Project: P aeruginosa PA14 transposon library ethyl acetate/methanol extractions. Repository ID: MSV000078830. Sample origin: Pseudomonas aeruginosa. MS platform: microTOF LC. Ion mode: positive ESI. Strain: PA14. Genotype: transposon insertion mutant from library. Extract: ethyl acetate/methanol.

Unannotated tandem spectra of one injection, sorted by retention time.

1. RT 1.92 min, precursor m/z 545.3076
104.121|6%;
119.085|7%;
140.069|6%;
153.107|11%;
181.099|10%;
195.081|10%;
199.111|14%;
202.120|6%;
213.087|15%;
215.139|78%;
216.145|11%;
230.115|100%;
231.116|6%;
244.140|6%;
264.136|6%;
270.102|7%;
296.131|5%;
316.189|23%;
317.197|8%;
331.161|17%;
332.154|6%;
426.234|6%

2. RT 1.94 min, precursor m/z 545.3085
74.061|6%;
119.084|19%;
140.076|5%;
153.102|5%;
171.111|6%;
195.079|13%;
197.131|5%;
199.109|6%;
202.127|7%;
212.109|6%;
213.088|8%;
215.141|100%;
216.145|19%;
230.115|70%;
231.113|9%;
252.106|4%;
269.121|5%;
285.155|6%;
298.171|5%;
316.186|24%;
331.162|10%;
408.216|4%

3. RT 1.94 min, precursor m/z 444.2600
70.067|19%;
86.097|15%;
128.110|4%;
130.055|21%;
133.060|6%;
147.078|36%;
148.083|4%;
169.133|8%;
170.139|4%;
173.133|20%;
174.156|4%;
184.115|5%;
185.168|9%;
197.132|11%;
201.124|6%;
213.094|15%;
214.087|4%;
227.104|24%;
230.115|61%;
231.110|10%;
244.132|100%;
245.134|8%

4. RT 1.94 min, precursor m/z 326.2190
98.060|6%;
116.073|4%;
121.100|7%;
129.105|7%;
146.030|6%;
153.107|5%;
165.076|5%;
172.046|9%;
183.152|10%;
185.168|5%;
190.035|10%;
194.049|5%;
213.125|100%;
214.127|7%;
218.216|5%;
220.151|5%;
222.094|5%;
223.083|5%;
236.091|5%;
241.122|5%;
296.158|5%;
326.215|4%

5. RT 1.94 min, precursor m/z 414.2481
70.065|10%;
72.087|2%;
86.099|5%;
116.073|6%;
130.051|9%;
143.120|10%;
147.078|50%;
148.081|2%;
171.145|3%;
213.125|31%;
214.128|4%;
225.115|2%;
226.107|4%;
227.105|14%;
244.131|100%;
245.133|9%;
269.138|2%;
367.105|2%

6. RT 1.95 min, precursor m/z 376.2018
70.065|11%;
84.080|11%;
86.097|12%;
125.069|14%;
141.066|12%;
153.106|27%;
170.053|27%;
175.117|11%;
181.097|28%;
193.134|15%;
203.102|21%;
229.153|39%;
230.158|16%;
231.122|11%;
233.140|28%;
235.127|12%;
239.138|89%;
250.182|13%;
279.132|11%;
294.185|35%;
312.193|100%;
358.196|16%

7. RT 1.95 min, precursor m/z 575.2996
98.062|8%;
120.084|36%;
147.079|8%;
198.131|22%;
213.129|8%;
216.095|15%;
217.136|100%;
218.130|12%;
226.123|46%;
227.131|10%;
234.113|13%;
245.134|27%;
246.136|13%;
291.168|12%;
313.158|12%;
314.136|11%;
331.168|48%;
332.159|16%;
359.204|11%;
428.215|78%;
429.212|10%;
442.260|8%

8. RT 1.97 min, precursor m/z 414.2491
70.067|7%;
86.097|8%;
116.074|6%;
130.050|17%;
131.053|2%;
143.119|11%;
147.079|39%;
148.080|3%;
171.123|3%;
213.127|36%;
214.131|4%;
227.105|15%;
244.133|100%;
245.132|11%;
246.134|2%

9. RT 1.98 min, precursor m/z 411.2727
72.088|2%;
82.047|2%;
86.098|5%;
130.055|5%;
134.091|3%;
136.075|3%;
140.084|3%;
143.120|10%;
147.081|16%;
153.099|6%;
156.079|2%;
171.153|7%;
190.066|3%;
198.137|2%;
199.148|4%;
213.124|100%;
214.126|7%;
227.102|6%;
244.131|78%;
261.128|3%;
308.134|2%;
324.204|2%

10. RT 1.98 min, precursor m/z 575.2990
115.095|10%;
120.085|18%;
134.047|11%;
165.986|9%;
174.081|10%;
187.110|9%;
197.139|10%;
216.110|12%;
217.137|73%;
218.136|22%;
226.120|50%;
234.109|13%;
235.107|11%;
245.132|57%;
262.117|11%;
324.181|9%;
331.165|42%;
332.167|27%;
428.211|100%;
429.222|27%;
449.242|10%;
474.217|9%

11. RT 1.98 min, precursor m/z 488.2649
70.067|9%;
120.081|22%;
147.079|30%;
148.078|12%;
182.047|21%;
203.093|8%;
211.147|11%;
217.138|19%;
226.126|12%;
229.156|46%;
231.096|10%;
244.130|100%;
245.120|24%;
259.095|10%;
261.119|13%;
287.059|7%;
312.187|8%;
324.154|7%;
341.183|49%;
342.190|11%;
373.176|8%;
422.152|8%

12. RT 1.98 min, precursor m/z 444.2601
70.065|10%;
86.098|21%;
147.076|46%;
148.070|6%;
152.092|6%;
173.031|7%;
173.134|32%;
185.169|18%;
197.130|12%;
199.144|7%;
213.126|11%;
215.139|9%;
226.145|6%;
227.104|10%;
230.114|37%;
231.102|36%;
234.039|7%;
244.130|100%;
245.129|8%;
246.136|7%;
358.232|7%;
426.801|7%

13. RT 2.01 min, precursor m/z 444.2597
70.066|8%;
85.030|4%;
86.098|8%;
102.058|8%;
130.053|7%;
147.081|27%;
148.070|4%;
152.107|4%;
173.129|22%;
185.168|8%;
210.120|4%;
215.135|6%;
227.104|20%;
230.112|8%;
231.098|14%;
240.163|4%;
244.132|100%;
245.121|12%;
251.081|4%;
263.120|4%;
287.156|4%;
377.102|4%

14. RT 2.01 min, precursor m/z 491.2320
101.023|5%;
154.047|7%;
157.060|5%;
164.036|6%;
171.081|13%;
182.045|63%;
183.049|5%;
183.147|11%;
199.073|9%;
217.132|13%;
221.060|11%;
229.156|100%;
230.157|13%;
231.161|7%;
244.134|18%;
245.124|10%;
261.133|5%;
263.072|13%;
341.190|25%;
342.185|8%;
410.202|6%;
427.206|5%

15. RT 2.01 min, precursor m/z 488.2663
70.051|7%;
120.080|24%;
129.073|7%;
147.075|7%;
167.080|10%;
171.081|16%;
181.096|6%;
182.045|27%;
183.148|17%;
195.115|15%;
199.188|7%;
217.134|35%;
218.139|12%;
223.083|8%;
229.157|100%;
230.158|10%;
240.109|7%;
244.132|35%;
245.133|15%;
258.108|6%;
341.180|36%;
342.190|8%

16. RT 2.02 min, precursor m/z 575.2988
102.057|11%;
120.081|25%;
166.126|10%;
197.134|13%;
198.129|13%;
199.080|10%;
213.142|18%;
217.134|100%;
218.132|17%;
226.123|32%;
227.128|9%;
234.109|18%;
245.133|30%;
246.136|9%;
258.119|10%;
306.179|9%;
314.142|13%;
330.153|11%;
331.160|71%;
347.178|9%;
411.184|10%;
428.217|69%

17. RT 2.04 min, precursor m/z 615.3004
129.105|18%;
150.062|6%;
181.102|5%;
195.114|4%;
209.093|5%;
210.100|3%;
222.127|6%;
229.161|4%;
240.134|7%;
241.140|3%;
247.114|100%;
248.118|6%;
249.105|3%;
286.143|5%;
323.172|3%;
351.169|10%;
369.180|14%;
370.182|5%;
376.154|5%;
386.161|3%;
420.227|3%;
466.226|6%

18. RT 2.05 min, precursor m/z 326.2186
69.068|4%;
70.066|13%;
100.020|4%;
110.075|5%;
112.106|5%;
116.074|16%;
120.043|4%;
146.030|7%;
155.062|4%;
172.050|9%;
183.155|10%;
187.099|5%;
197.134|4%;
210.090|4%;
211.144|8%;
212.149|4%;
213.126|100%;
214.127|4%;
215.148|6%;
216.122|4%;
217.916|5%;
229.156|13%

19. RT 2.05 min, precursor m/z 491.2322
70.067|17%;
98.060|15%;
120.083|17%;
136.040|15%;
147.082|14%;
148.080|14%;
171.080|10%;
181.099|14%;
182.046|37%;
215.146|23%;
217.134|31%;
218.135|10%;
227.109|9%;
229.156|100%;
230.162|8%;
244.131|61%;
245.133|37%;
263.068|10%;
283.117|10%;
320.154|9%;
341.183|54%;
342.191|15%

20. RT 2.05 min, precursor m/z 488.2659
120.082|35%;
129.061|21%;
147.078|29%;
171.075|14%;
181.106|12%;
182.043|22%;
185.099|12%;
197.133|15%;
201.138|12%;
213.125|18%;
214.153|12%;
217.137|48%;
227.099|29%;
229.157|94%;
230.157|16%;
244.134|100%;
245.130|27%;
246.150|11%;
256.085|12%;
335.036|12%;
341.186|95%;
342.201|13%

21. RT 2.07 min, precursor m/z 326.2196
70.067|8%;
86.097|14%;
98.060|11%;
116.074|23%;
117.075|3%;
172.043|5%;
175.100|2%;
183.146|13%;
190.035|6%;
191.035|2%;
207.101|2%;
213.125|100%;
214.130|16%;
215.137|7%;
229.158|10%

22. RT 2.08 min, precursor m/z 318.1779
70.067|24%;
103.058|10%;
120.086|26%;
125.073|24%;
129.105|10%;
130.083|13%;
136.069|8%;
147.111|21%;
153.101|13%;
173.130|28%;
199.152|12%;
209.127|10%;
227.124|54%;
228.126|10%;
243.046|8%;
244.175|20%;
254.133|8%;
255.117|18%;
282.171|8%;
287.156|12%;
300.172|100%;
301.181|24%

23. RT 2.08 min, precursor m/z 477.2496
70.067|14%;
124.043|11%;
141.072|8%;
150.061|21%;
151.068|25%;
157.099|22%;
168.069|30%;
169.063|7%;
185.098|15%;
214.054|38%;
215.061|7%;
216.056|6%;
217.124|7%;
229.158|100%;
230.159|12%;
233.136|8%;
235.071|7%;
237.127|7%;
249.095|18%;
260.099|6%;
281.086|12%;
378.129|14%

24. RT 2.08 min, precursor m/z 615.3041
181.086|16%;
209.098|37%;
212.102|24%;
218.160|13%;
229.156|61%;
230.113|27%;
233.120|19%;
240.139|32%;
247.113|100%;
248.120|19%;
249.105|16%;
258.110|34%;
286.161|15%;
332.113|19%;
340.196|21%;
344.174|18%;
368.163|42%;
369.172|27%;
386.167|58%;
477.192|14%;
593.295|15%;
603.320|23%

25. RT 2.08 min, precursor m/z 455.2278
70.072|12%;
84.045|8%;
138.129|8%;
154.075|7%;
166.085|9%;
167.083|10%;
169.138|8%;
173.098|6%;
180.075|7%;
195.068|9%;
203.055|7%;
211.145|8%;
215.140|100%;
216.147|27%;
223.074|7%;
226.128|8%;
241.089|9%;
245.110|20%;
275.017|7%;
290.156|7%;
292.135|9%;
346.151|6%

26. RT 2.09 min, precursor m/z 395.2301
70.065|22%;
83.061|14%;
110.074|38%;
126.060|13%;
147.114|13%;
155.095|100%;
176.096|18%;
183.118|14%;
191.095|17%;
211.145|33%;
217.121|65%;
221.106|17%;
227.109|14%;
245.123|20%;
249.095|33%;
250.109|16%;
266.130|30%;
300.153|14%;
314.175|17%;
316.171|14%;
335.203|20%;
363.182|28%

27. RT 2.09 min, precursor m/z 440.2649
70.067|34%;
116.075|16%;
167.087|19%;
171.081|16%;
183.151|46%;
184.110|36%;
195.081|32%;
196.061|27%;
197.134|12%;
201.140|11%;
211.146|40%;
212.106|100%;
213.104|23%;
214.140|14%;
215.083|15%;
229.157|39%;
230.113|38%;
286.163|17%;
309.157|12%;
310.134|17%;
326.210|24%;
327.184|13%

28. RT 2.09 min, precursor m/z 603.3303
136.073|3%;
147.077|9%;
169.135|18%;
194.094|3%;
197.130|15%;
198.133|3%;
227.106|4%;
231.103|3%;
233.131|8%;
244.132|100%;
245.136|10%;
261.125|11%;
326.170|3%;
342.181|5%;
360.195|5%;
361.194|5%;
394.211|3%;
397.178|3%;
407.193|9%;
457.243|3%;
489.221|5%;
504.251|7%

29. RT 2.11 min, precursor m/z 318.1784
70.067|20%;
84.081|37%;
110.071|16%;
120.084|23%;
125.073|18%;
129.101|9%;
130.075|23%;
147.113|36%;
153.104|30%;
154.110|18%;
158.065|8%;
173.129|13%;
181.099|27%;
185.081|11%;
199.129|8%;
203.121|15%;
217.134|35%;
227.119|64%;
244.169|24%;
255.112|17%;
300.173|100%;
301.179|24%

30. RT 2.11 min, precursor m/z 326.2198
70.067|17%;
86.096|11%;
87.099|3%;
116.072|22%;
146.030|8%;
177.138|3%;
180.111|3%;
183.151|7%;
185.165|7%;
190.033|7%;
191.077|2%;
208.115|3%;
209.099|6%;
211.147|4%;
213.126|100%;
214.126|9%;
215.139|5%;
229.160|7%;
245.037|2%;
276.160|2%;
277.174|3%;
313.178|2%
